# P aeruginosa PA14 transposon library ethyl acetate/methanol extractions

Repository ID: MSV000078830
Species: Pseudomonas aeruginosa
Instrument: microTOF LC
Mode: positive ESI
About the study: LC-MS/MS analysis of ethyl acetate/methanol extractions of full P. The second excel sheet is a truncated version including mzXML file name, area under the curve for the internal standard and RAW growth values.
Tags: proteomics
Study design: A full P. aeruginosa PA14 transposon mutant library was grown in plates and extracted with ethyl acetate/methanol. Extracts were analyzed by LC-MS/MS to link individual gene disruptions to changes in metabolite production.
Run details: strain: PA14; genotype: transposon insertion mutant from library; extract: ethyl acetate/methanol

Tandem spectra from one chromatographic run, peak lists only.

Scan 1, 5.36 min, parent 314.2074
m/e & intensity (%) \\
84.054 & 11 \\
135.004 & 11 \\
147.066 & 12 \\
175.067 & 20 \\
176.059 & 13 \\
188.066 & 15 \\
196.085 & 11 \\
209.081 & 27 \\
227.088 & 34 \\
228.097 & 17 \\
245.108 & 73 \\
246.104 & 12 \\
263.116 & 63 \\
314.209 & 100 \\

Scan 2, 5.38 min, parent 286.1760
m/e & intensity (%) \\
144.046 & 3 \\
146.057 & 11 \\
147.068 & 9 \\
174.049 & 4 \\
175.062 & 56 \\
176.065 & 5 \\
186.055 & 61 \\
187.054 & 4 \\
188.073 & 15 \\
189.077 & 7 \\
200.069 & 9 \\
201.080 & 7 \\
202.091 & 5 \\
286.179 & 100 \\

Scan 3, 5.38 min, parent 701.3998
m/e & intensity (%) \\
169.041 & 10 \\
171.063 & 18 \\
239.161 & 11 \\
311.106 & 13 \\
315.106 & 100 \\
316.105 & 20 \\
333.115 & 33 \\
409.162 & 12 \\
409.294 & 76 \\
410.294 & 15 \\
503.251 & 25 \\
555.353 & 36 \\
657.964 & 11 \\
685.785 & 10 \\

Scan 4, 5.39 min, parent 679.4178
m/e & intensity (%) \\
135.115 & 39 \\
153.053 & 18 \\
153.127 & 100 \\
163.148 & 50 \\
171.137 & 94 \\
181.157 & 86 \\
182.168 & 9 \\
199.169 & 83 \\
200.173 & 13 \\
217.175 & 10 \\
239.091 & 20 \\
257.102 & 10 \\
275.108 & 14 \\
293.120 & 9 \\

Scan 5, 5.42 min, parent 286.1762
m/e & intensity (%) \\
146.061 & 13 \\
147.066 & 17 \\
159.067 & 7 \\
174.053 & 13 \\
175.061 & 56 \\
186.054 & 54 \\
187.058 & 14 \\
188.069 & 21 \\
189.080 & 6 \\
200.074 & 10 \\
201.076 & 12 \\
202.084 & 13 \\
216.090 & 6 \\
286.180 & 100 \\

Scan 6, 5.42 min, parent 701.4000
m/e & intensity (%) \\
153.049 & 12 \\
169.044 & 15 \\
211.133 & 20 \\
239.165 & 13 \\
253.134 & 15 \\
315.103 & 100 \\
316.094 & 12 \\
317.128 & 11 \\
333.118 & 18 \\
409.294 & 78 \\
410.292 & 21 \\
532.281 & 18 \\
555.353 & 28 \\
566.247 & 14 \\

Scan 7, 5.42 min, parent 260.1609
m/e & intensity (%) \\
137.034 & 35 \\
146.057 & 78 \\
147.069 & 64 \\
160.075 & 33 \\
174.053 & 59 \\
175.063 & 100 \\
177.068 & 26 \\
179.058 & 34 \\
186.068 & 51 \\
188.072 & 24 \\
189.080 & 21 \\
198.096 & 25 \\
203.055 & 24 \\
258.154 & 23 \\

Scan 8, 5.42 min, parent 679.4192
m/e & intensity (%) \\
111.050 & 11 \\
129.062 & 11 \\
135.117 & 30 \\
153.053 & 14 \\
153.127 & 91 \\
154.130 & 16 \\
163.149 & 43 \\
171.138 & 100 \\
181.157 & 68 \\
183.167 & 13 \\
199.168 & 75 \\
217.181 & 13 \\
275.120 & 13 \\
293.129 & 15 \\

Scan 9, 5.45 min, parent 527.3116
m/e & intensity (%) \\
101.058 & 8 \\
172.137 & 9 \\
176.068 & 7 \\
178.027 & 11 \\
211.131 & 42 \\
212.128 & 14 \\
226.033 & 7 \\
290.068 & 9 \\
357.185 & 38 \\
358.186 & 10 \\
381.260 & 64 \\
382.266 & 15 \\
433.246 & 9 \\
527.318 & 100 \\

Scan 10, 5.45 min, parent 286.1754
m/e & intensity (%) \\
130.067 & 5 \\
133.049 & 7 \\
146.065 & 11 \\
147.060 & 28 \\
159.068 & 8 \\
175.062 & 93 \\
183.961 & 5 \\
186.053 & 100 \\
187.060 & 15 \\
188.070 & 40 \\
189.074 & 25 \\
197.086 & 5 \\
200.073 & 10 \\
284.322 & 7 \\

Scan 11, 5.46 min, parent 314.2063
m/e & intensity (%) \\
93.066 & 11 \\
146.056 & 15 \\
147.063 & 19 \\
174.050 & 28 \\
175.059 & 53 \\
176.062 & 13 \\
186.049 & 30 \\
188.073 & 67 \\
193.160 & 12 \\
203.091 & 17 \\
227.097 & 11 \\
245.107 & 15 \\
312.357 & 18 \\
314.209 & 100 \\

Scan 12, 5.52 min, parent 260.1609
m/e & intensity (%) \\
105.031 & 5 \\
120.054 & 7 \\
120.130 & 4 \\
146.065 & 4 \\
147.068 & 11 \\
154.075 & 4 \\
159.066 & 8 \\
175.063 & 46 \\
176.066 & 7 \\
186.054 & 17 \\
188.068 & 6 \\
203.072 & 5 \\
260.163 & 100 \\

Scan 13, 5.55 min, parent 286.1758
m/e & intensity (%) \\
118.072 & 5 \\
120.075 & 5 \\
128.046 & 7 \\
144.046 & 6 \\
145.134 & 5 \\
146.049 & 5 \\
147.069 & 16 \\
159.068 & 11 \\
174.053 & 9 \\
175.062 & 48 \\
186.056 & 56 \\
188.072 & 14 \\
200.070 & 6 \\
286.179 & 100 \\

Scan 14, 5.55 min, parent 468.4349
m/e & intensity (%) \\
85.068 & 8 \\
102.091 & 22 \\
107.092 & 4 \\
167.110 & 7 \\
311.292 & 66 \\
312.293 & 17 \\
326.297 & 10 \\
328.315 & 18 \\
329.320 & 6 \\
340.318 & 5 \\
368.353 & 100 \\
369.352 & 20 \\
382.245 & 5 \\
468.439 & 18 \\

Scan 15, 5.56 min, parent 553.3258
m/e & intensity (%) \\
106.993 & 13 \\
157.969 & 12 \\
169.044 & 15 \\
177.008 & 19 \\
211.129 & 94 \\
221.039 & 11 \\
261.147 & 14 \\
268.115 & 12 \\
339.153 & 12 \\
357.189 & 100 \\
358.193 & 19 \\
407.273 & 77 \\
408.280 & 25 \\
409.277 & 15 \\

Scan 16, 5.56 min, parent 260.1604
m/e & intensity (%) \\
83.972 & 9 \\
146.057 & 5 \\
147.066 & 16 \\
148.067 & 5 \\
153.128 & 5 \\
162.048 & 5 \\
171.038 & 6 \\
175.062 & 45 \\
186.059 & 7 \\
188.068 & 18 \\
202.078 & 7 \\
255.105 & 5 \\
258.142 & 12 \\
260.164 & 100 \\

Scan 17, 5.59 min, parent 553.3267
m/e & intensity (%) \\
187.060 & 10 \\
203.024 & 9 \\
211.131 & 39 \\
212.135 & 10 \\
252.161 & 7 \\
271.121 & 10 \\
357.188 & 55 \\
358.194 & 10 \\
383.205 & 8 \\
407.277 & 51 \\
408.282 & 34 \\
441.238 & 6 \\
550.639 & 6 \\
553.331 & 100 \\

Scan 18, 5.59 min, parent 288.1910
m/e & intensity (%) \\
133.049 & 5 \\
146.060 & 8 \\
147.066 & 9 \\
172.074 & 4 \\
174.049 & 6 \\
175.064 & 31 \\
186.052 & 28 \\
187.059 & 9 \\
188.072 & 24 \\
189.071 & 7 \\
201.079 & 5 \\
240.132 & 5 \\
286.180 & 46 \\
288.195 & 100 \\

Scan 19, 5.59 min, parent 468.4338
m/e & intensity (%) \\
97.106 & 7 \\
102.090 & 10 \\
109.100 & 7 \\
221.077 & 7 \\
293.203 & 6 \\
298.091 & 6 \\
311.296 & 52 \\
312.298 & 19 \\
328.325 & 11 \\
368.349 & 100 \\
369.355 & 22 \\
373.153 & 8 \\
427.898 & 7 \\
468.440 & 24 \\

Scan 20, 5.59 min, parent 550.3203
m/e & intensity (%) \\
153.120 & 20 \\
169.046 & 26 \\
171.130 & 12 \\
211.129 & 100 \\
235.101 & 16 \\
245.026 & 28 \\
253.111 & 26 \\
305.128 & 14 \\
317.128 & 14 \\
357.187 & 100 \\
389.256 & 12 \\
407.273 & 91 \\
409.176 & 12 \\
441.251 & 23 \\

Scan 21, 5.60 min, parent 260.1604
m/e & intensity (%) \\
91.054 & 4 \\
119.022 & 4 \\
147.066 & 14 \\
175.061 & 18 \\
176.067 & 5 \\
177.068 & 6 \\
186.056 & 8 \\
188.068 & 5 \\
189.078 & 10 \\
202.084 & 5 \\
215.118 & 6 \\
219.110 & 4 \\
258.148 & 8 \\
260.163 & 100 \\

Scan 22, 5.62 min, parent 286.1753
m/e & intensity (%) \\
146.057 & 13 \\
147.068 & 37 \\
162.052 & 15 \\
174.057 & 15 \\
175.062 & 92 \\
176.068 & 14 \\
184.074 & 10 \\
185.087 & 9 \\
186.052 & 100 \\
187.056 & 25 \\
188.067 & 60 \\
189.080 & 13 \\
200.076 & 17 \\
201.082 & 13 \\

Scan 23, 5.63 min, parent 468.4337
m/e & intensity (%) \\
85.097 & 8 \\
111.046 & 7 \\
221.105 & 7 \\
227.094 & 8 \\
228.103 & 7 \\
293.192 & 8 \\
311.300 & 26 \\
312.306 & 7 \\
328.314 & 23 \\
368.350 & 100 \\
369.365 & 15 \\
412.377 & 9 \\
426.962 & 9 \\
468.439 & 25 \\

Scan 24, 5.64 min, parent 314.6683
m/e & intensity (%) \\
84.962 & 37 \\
107.092 & 36 \\
132.044 & 34 \\
146.062 & 73 \\
163.048 & 44 \\
175.062 & 100 \\
176.066 & 61 \\
188.067 & 93 \\
189.071 & 74 \\
202.098 & 37 \\
209.093 & 53 \\
221.039 & 41 \\
230.123 & 36 \\
312.198 & 90 \\

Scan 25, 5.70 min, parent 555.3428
m/e & intensity (%) \\
169.045 & 26 \\
211.130 & 37 \\
212.126 & 10 \\
239.154 & 14 \\
314.104 & 10 \\
357.188 & 83 \\
358.180 & 11 \\
384.204 & 9 \\
385.219 & 12 \\
407.276 & 26 \\
408.283 & 23 \\
409.299 & 49 \\
553.335 & 35 \\
555.346 & 100 \\

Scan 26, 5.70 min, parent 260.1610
m/e & intensity (%) \\
130.063 & 6 \\
145.065 & 6 \\
146.069 & 6 \\
168.166 & 6 \\
170.098 & 7 \\
175.062 & 42 \\
176.062 & 13 \\
184.074 & 7 \\
186.049 & 12 \\
202.081 & 7 \\
216.964 & 7 \\
228.088 & 7 \\
258.150 & 9 \\
260.164 & 100 \\

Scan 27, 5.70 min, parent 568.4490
m/e & intensity (%) \\
95.081 & 9 \\
109.106 & 10 \\
267.134 & 7 \\
278.005 & 7 \\
281.352 & 7 \\
298.311 & 8 \\
311.297 & 21 \\
312.290 & 11 \\
330.095 & 11 \\
368.352 & 100 \\
369.353 & 30 \\
391.295 & 11 \\
424.226 & 7 \\
516.183 & 9 \\

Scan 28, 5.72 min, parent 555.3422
m/e & intensity (%) \\
187.054 & 27 \\
211.130 & 87 \\
212.137 & 32 \\
239.157 & 47 \\
340.318 & 21 \\
357.190 & 78 \\
358.182 & 24 \\
385.211 & 22 \\
407.275 & 51 \\
409.291 & 100 \\
411.199 & 36 \\
413.224 & 16 \\
495.270 & 19 \\
553.338 & 42 \\

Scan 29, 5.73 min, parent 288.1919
m/e & intensity (%) \\
146.059 & 6 \\
147.062 & 6 \\
159.063 & 2 \\
174.054 & 6 \\
175.062 & 30 \\
186.053 & 36 \\
188.072 & 21 \\
189.078 & 3 \\
201.079 & 5 \\
244.128 & 3 \\
245.105 & 3 \\
255.145 & 3 \\
286.177 & 37 \\
288.195 & 100 \\

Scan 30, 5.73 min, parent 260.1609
m/e & intensity (%) \\
104.053 & 15 \\
146.065 & 9 \\
172.073 & 10 \\
175.060 & 100 \\
176.076 & 20 \\
185.043 & 9 \\
186.061 & 10 \\
188.068 & 11 \\
221.078 & 14 \\
227.107 & 9 \\
244.168 & 18 \\
245.105 & 23 \\
245.175 & 12 \\
258.148 & 10 \\

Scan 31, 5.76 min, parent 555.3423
m/e & intensity (%) \\
116.986 & 9 \\
187.051 & 13 \\
211.129 & 49 \\
239.160 & 21 \\
313.099 & 9 \\
357.188 & 46 \\
358.176 & 10 \\
385.213 & 11 \\
407.278 & 22 \\
409.296 & 61 \\
410.290 & 10 \\
425.243 & 11 \\
553.338 & 10 \\
555.348 & 100 \\

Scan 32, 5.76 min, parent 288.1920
m/e & intensity (%) \\
146.060 & 24 \\
148.074 & 6 \\
155.074 & 7 \\
159.071 & 9 \\
172.075 & 6 \\
175.065 & 39 \\
176.060 & 8 \\
186.054 & 57 \\
187.062 & 8 \\
188.068 & 15 \\
201.076 & 18 \\
202.083 & 11 \\
286.180 & 95 \\
288.192 & 100 \\

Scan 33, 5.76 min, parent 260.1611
m/e & intensity (%) \\
146.059 & 10 \\
147.065 & 8 \\
158.065 & 3 \\
175.067 & 33 \\
176.061 & 11 \\
185.052 & 4 \\
188.066 & 15 \\
202.092 & 4 \\
212.146 & 5 \\
221.057 & 5 \\
245.115 & 4 \\
251.069 & 5 \\
258.157 & 3 \\
260.162 & 100 \\

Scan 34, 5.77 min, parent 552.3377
m/e & intensity (%) \\
85.027 & 32 \\
173.011 & 21 \\
182.158 & 27 \\
211.132 & 55 \\
227.092 & 21 \\
239.165 & 40 \\
269.101 & 22 \\
272.169 & 27 \\
357.186 & 100 \\
385.213 & 56 \\
407.253 & 27 \\
409.297 & 60 \\
419.186 & 31 \\
550.637 & 28 \\

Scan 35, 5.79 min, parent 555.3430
m/e & intensity (%) \\
169.042 & 9 \\
187.060 & 10 \\
211.128 & 43 \\
212.132 & 7 \\
239.161 & 21 \\
273.135 & 9 \\
317.130 & 12 \\
357.189 & 59 \\
358.186 & 10 \\
385.221 & 22 \\
386.215 & 8 \\
409.289 & 85 \\
410.291 & 27 \\
555.349 & 100 \\

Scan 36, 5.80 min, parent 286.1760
m/e & intensity (%) \\
146.056 & 22 \\
159.060 & 9 \\
174.049 & 12 \\
175.061 & 66 \\
184.079 & 9 \\
186.055 & 100 \\
187.052 & 17 \\
188.068 & 32 \\
189.073 & 15 \\
200.076 & 7 \\
202.090 & 15 \\
203.091 & 9 \\
235.140 & 9 \\
268.167 & 11 \\

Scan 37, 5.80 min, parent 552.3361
m/e & intensity (%) \\
85.027 & 15 \\
116.987 & 15 \\
169.041 & 15 \\
181.163 & 28 \\
211.129 & 32 \\
213.113 & 17 \\
237.109 & 16 \\
263.046 & 21 \\
281.127 & 20 \\
317.125 & 16 \\
357.182 & 100 \\
385.217 & 26 \\
409.287 & 67 \\
550.614 & 16 \\

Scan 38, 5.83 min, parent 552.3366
m/e & intensity (%) \\
163.149 & 16 \\
171.138 & 14 \\
187.051 & 26 \\
199.171 & 21 \\
203.018 & 16 \\
211.128 & 77 \\
239.158 & 31 \\
245.036 & 15 \\
263.042 & 15 \\
305.126 & 15 \\
357.188 & 100 \\
385.223 & 29 \\
409.290 & 96 \\
443.258 & 21 \\

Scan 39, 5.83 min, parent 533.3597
m/e & intensity (%) \\
107.086 & 10 \\
111.114 & 11 \\
135.118 & 26 \\
139.141 & 6 \\
153.127 & 100 \\
154.127 & 8 \\
163.147 & 75 \\
164.149 & 10 \\
171.138 & 54 \\
172.140 & 8 \\
181.158 & 71 \\
182.163 & 11 \\
199.167 & 61 \\
200.171 & 7 \\

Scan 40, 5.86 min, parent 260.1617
m/e & intensity (%) \\
106.065 & 6 \\
146.057 & 5 \\
147.070 & 5 \\
159.068 & 20 \\
162.048 & 10 \\
175.061 & 68 \\
186.053 & 31 \\
188.068 & 20 \\
189.071 & 9 \\
203.127 & 6 \\
210.062 & 5 \\
221.114 & 6 \\
229.138 & 5 \\
260.166 & 100 \\

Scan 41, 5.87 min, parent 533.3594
m/e & intensity (%) \\
83.081 & 6 \\
93.074 & 9 \\
107.089 & 9 \\
135.118 & 19 \\
153.128 & 100 \\
154.128 & 10 \\
163.144 & 98 \\
164.147 & 10 \\
171.139 & 71 \\
172.140 & 11 \\
181.157 & 49 \\
182.156 & 12 \\
199.170 & 44 \\
217.189 & 6 \\

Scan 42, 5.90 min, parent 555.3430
m/e & intensity (%) \\
146.057 & 9 \\
187.052 & 8 \\
211.129 & 55 \\
239.155 & 18 \\
263.039 & 8 \\
281.181 & 9 \\
357.186 & 34 \\
358.185 & 15 \\
359.195 & 10 \\
385.229 & 9 \\
409.289 & 56 \\
410.294 & 11 \\
411.306 & 9 \\
555.347 & 100 \\

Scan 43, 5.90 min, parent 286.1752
m/e & intensity (%) \\
132.073 & 5 \\
133.064 & 5 \\
146.056 & 16 \\
158.057 & 8 \\
159.068 & 8 \\
174.054 & 8 \\
175.064 & 35 \\
184.074 & 5 \\
186.054 & 64 \\
188.069 & 22 \\
189.072 & 11 \\
201.079 & 6 \\
202.088 & 7 \\
286.179 & 100 \\

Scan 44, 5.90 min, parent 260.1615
m/e & intensity (%) \\
146.065 & 4 \\
147.063 & 14 \\
161.044 & 4 \\
174.052 & 5 \\
175.063 & 46 \\
185.061 & 4 \\
186.062 & 10 \\
188.075 & 6 \\
206.044 & 6 \\
210.081 & 4 \\
214.119 & 5 \\
245.180 & 4 \\
258.154 & 9 \\
260.165 & 100 \\

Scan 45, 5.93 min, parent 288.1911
m/e & intensity (%) \\
146.057 & 9 \\
147.066 & 13 \\
159.060 & 7 \\
172.082 & 6 \\
175.064 & 44 \\
176.068 & 7 \\
186.054 & 39 \\
187.055 & 9 \\
188.071 & 13 \\
189.077 & 5 \\
200.070 & 4 \\
216.101 & 6 \\
286.182 & 63 \\
288.195 & 100 \\

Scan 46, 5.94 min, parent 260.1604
m/e & intensity (%) \\
146.057 & 5 \\
147.073 & 13 \\
158.057 & 7 \\
162.052 & 8 \\
175.060 & 45 \\
176.067 & 7 \\
177.161 & 7 \\
186.091 & 13 \\
188.072 & 39 \\
189.071 & 8 \\
203.136 & 7 \\
214.931 & 6 \\
258.165 & 7 \\
260.164 & 100 \\

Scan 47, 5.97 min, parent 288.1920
m/e & intensity (%) \\
146.057 & 8 \\
147.065 & 7 \\
156.075 & 3 \\
159.066 & 4 \\
160.066 & 4 \\
174.050 & 7 \\
175.062 & 47 \\
176.073 & 7 \\
186.055 & 36 \\
187.053 & 8 \\
188.067 & 19 \\
200.068 & 7 \\
286.179 & 62 \\
288.194 & 100 \\

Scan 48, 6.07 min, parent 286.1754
m/e & intensity (%) \\
119.071 & 6 \\
146.059 & 18 \\
147.065 & 14 \\
175.063 & 100 \\
176.071 & 11 \\
186.054 & 37 \\
187.057 & 13 \\
188.069 & 24 \\
200.071 & 8 \\
201.079 & 11 \\
202.087 & 16 \\
242.151 & 7 \\
284.150 & 6 \\
286.178 & 93 \\

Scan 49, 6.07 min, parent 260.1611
m/e & intensity (%) \\
115.051 & 14 \\
146.057 & 23 \\
147.070 & 22 \\
158.065 & 11 \\
175.064 & 100 \\
176.068 & 14 \\
187.107 & 15 \\
188.070 & 21 \\
190.089 & 11 \\
202.084 & 12 \\
203.091 & 11 \\
244.169 & 21 \\
258.138 & 16 \\

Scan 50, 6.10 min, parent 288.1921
m/e & intensity (%) \\
136.044 & 5 \\
146.059 & 8 \\
147.066 & 7 \\
162.046 & 4 \\
174.053 & 7 \\
175.064 & 49 \\
186.053 & 36 \\
187.049 & 7 \\
188.069 & 17 \\
189.071 & 10 \\
200.100 & 10 \\
202.083 & 10 \\
286.178 & 59 \\
288.196 & 100 \\

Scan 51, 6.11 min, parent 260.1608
m/e & intensity (%) \\
117.056 & 14 \\
119.071 & 17 \\
146.061 & 15 \\
147.065 & 12 \\
158.057 & 16 \\
159.068 & 25 \\
160.075 & 14 \\
162.057 & 13 \\
175.059 & 100 \\
176.060 & 26 \\
188.065 & 16 \\
189.080 & 18 \\
244.158 & 14 \\
258.148 & 33 \\

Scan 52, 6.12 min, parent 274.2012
m/e & intensity (%) \\
89.034 & 45 \\
113.966 & 32 \\
147.076 & 31 \\
159.063 & 73 \\
160.061 & 44 \\
162.048 & 35 \\
172.101 & 36 \\
175.058 & 88 \\
176.063 & 69 \\
232.159 & 36 \\
258.186 & 100 \\
259.188 & 38 \\
262.023 & 42 \\
272.205 & 70 \\

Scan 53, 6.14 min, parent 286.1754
m/e & intensity (%) \\
86.094 & 6 \\
146.058 & 10 \\
147.064 & 5 \\
162.056 & 6 \\
174.052 & 7 \\
175.062 & 67 \\
176.065 & 9 \\
186.054 & 57 \\
187.057 & 9 \\
188.070 & 27 \\
202.085 & 14 \\
210.090 & 6 \\
263.123 & 5 \\
286.178 & 100 \\

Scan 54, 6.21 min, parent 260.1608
m/e & intensity (%) \\
130.066 & 7 \\
144.084 & 6 \\
146.061 & 12 \\
159.068 & 4 \\
167.093 & 4 \\
175.062 & 46 \\
186.061 & 12 \\
188.082 & 6 \\
189.067 & 6 \\
195.069 & 6 \\
200.149 & 4 \\
202.083 & 8 \\
258.160 & 10 \\
260.162 & 100 \\

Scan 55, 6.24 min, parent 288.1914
m/e & intensity (%) \\
132.036 & 4 \\
174.052 & 6 \\
175.062 & 41 \\
176.065 & 9 \\
184.075 & 4 \\
186.053 & 40 \\
187.055 & 8 \\
188.069 & 15 \\
196.067 & 4 \\
200.066 & 15 \\
214.081 & 4 \\
219.172 & 4 \\
286.181 & 35 \\
288.193 & 100 \\

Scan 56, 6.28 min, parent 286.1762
m/e & intensity (%) \\
103.054 & 8 \\
131.064 & 5 \\
146.057 & 11 \\
147.065 & 8 \\
161.043 & 6 \\
175.063 & 60 \\
176.065 & 7 \\
183.063 & 7 \\
186.055 & 78 \\
187.057 & 13 \\
188.076 & 15 \\
200.077 & 7 \\
228.106 & 7 \\
286.179 & 100 \\

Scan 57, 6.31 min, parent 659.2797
m/e & intensity (%) \\
182.994 & 8 \\
183.089 & 7 \\
219.119 & 8 \\
227.106 & 9 \\
267.124 & 8 \\
296.190 & 7 \\
318.047 & 13 \\
391.166 & 12 \\
433.187 & 7 \\
511.126 & 8 \\
628.862 & 6 \\
640.326 & 8 \\
659.285 & 100 \\

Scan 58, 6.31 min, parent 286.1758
m/e & intensity (%) \\
146.055 & 17 \\
147.068 & 12 \\
159.063 & 8 \\
174.055 & 13 \\
175.063 & 72 \\
176.060 & 7 \\
184.077 & 7 \\
186.053 & 56 \\
188.069 & 18 \\
201.073 & 14 \\
202.083 & 11 \\
272.206 & 9 \\
273.211 & 9 \\
286.179 & 100 \\

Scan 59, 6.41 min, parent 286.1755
m/e & intensity (%) \\
146.058 & 19 \\
147.070 & 9 \\
161.043 & 9 \\
174.052 & 8 \\
175.060 & 72 \\
186.055 & 95 \\
187.055 & 10 \\
188.065 & 31 \\
200.073 & 14 \\
202.081 & 12 \\
258.188 & 8 \\
272.199 & 12 \\
273.206 & 10 \\
286.179 & 100 \\

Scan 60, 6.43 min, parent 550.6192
m/e & intensity (%) \\
176.025 & 6 \\
298.341 & 15 \\
308.156 & 7 \\
317.184 & 5 \\
327.125 & 8 \\
331.211 & 6 \\
503.317 & 6 \\
511.414 & 5 \\
550.624 & 100 \\
